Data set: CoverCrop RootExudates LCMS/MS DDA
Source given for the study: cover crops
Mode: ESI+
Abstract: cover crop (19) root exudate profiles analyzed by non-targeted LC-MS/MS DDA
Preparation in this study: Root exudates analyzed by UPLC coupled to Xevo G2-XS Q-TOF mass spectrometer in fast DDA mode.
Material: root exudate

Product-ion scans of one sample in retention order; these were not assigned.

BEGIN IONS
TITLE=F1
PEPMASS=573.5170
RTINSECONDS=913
184.1206 13
192.1063 11
193.1285 11
203.0334 11
203.1851 11
257.9277 20
316.2107 15
426.2068 13
527.4567 21
533.4462 75
533.4637 100
534.4863 13
543.9945 33
573.5097 51
END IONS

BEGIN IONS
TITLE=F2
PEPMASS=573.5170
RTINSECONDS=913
151.1166 13
255.0452 17
257.0292 13
319.2238 11
533.4380 23
533.4606 100
534.4703 11
536.1534 16
537.5136 15
END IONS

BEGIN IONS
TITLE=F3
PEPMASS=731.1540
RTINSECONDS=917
160.9832 91
288.9487 47
296.1755 56
441.8624 42
547.3275 42
663.8948 100
726.0727 47
END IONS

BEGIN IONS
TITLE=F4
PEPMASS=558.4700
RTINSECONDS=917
161.0137 82
229.0836 82
328.2422 100
513.2366 82
517.4617 86
END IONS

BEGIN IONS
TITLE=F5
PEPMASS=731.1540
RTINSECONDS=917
133.0886 5
343.2651 6
350.0183 6
500.2933 8
686.6093 5
703.5277 6
731.1599 100
END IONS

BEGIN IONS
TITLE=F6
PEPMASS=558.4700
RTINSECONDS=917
89.0585 69
212.9216 69
255.1661 66
303.2427 69
313.0638 62
333.2359 86
399.7441 100
411.2787 62
513.3276 66
END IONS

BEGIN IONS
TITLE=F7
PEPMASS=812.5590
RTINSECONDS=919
74.1006 65
285.8510 94
295.1780 65
623.8030 100
649.1176 58
677.5184 58
714.6000 65
725.6863 97
767.3051 77
812.5653 77
END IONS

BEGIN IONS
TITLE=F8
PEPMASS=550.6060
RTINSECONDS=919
87.0448 82
138.0947 100
214.2419 96
279.0452 74
285.0959 82
382.9709 96
440.2082 78
533.5294 78
END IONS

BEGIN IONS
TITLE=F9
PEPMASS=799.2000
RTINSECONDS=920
219.1016 7
473.1363 5
489.1346 8
523.0895 6
565.3052 7
641.6277 9
649.8638 8
718.9915 9
757.0044 7
763.4392 7
771.5697 12
781.6672 10
799.2059 100
END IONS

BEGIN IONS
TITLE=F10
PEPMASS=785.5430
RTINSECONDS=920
217.0926 18
365.1930 20
673.0626 18
719.1737 8
771.4980 8
785.5527 100
END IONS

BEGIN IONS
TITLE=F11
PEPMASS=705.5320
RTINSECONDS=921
269.0741 5
295.1001 8
386.9618 9
391.0470 6
426.9107 10
478.3553 7
480.2791 8
537.0025 4
551.3333 5
624.9803 5
660.4313 5
664.4860 9
705.5406 100
END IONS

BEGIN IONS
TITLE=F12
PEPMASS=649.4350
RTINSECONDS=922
328.9182 71
351.1691 71
371.3320 64
397.0686 96
467.3559 100
475.7297 71
553.3480 75
595.5734 86
609.4833 86
END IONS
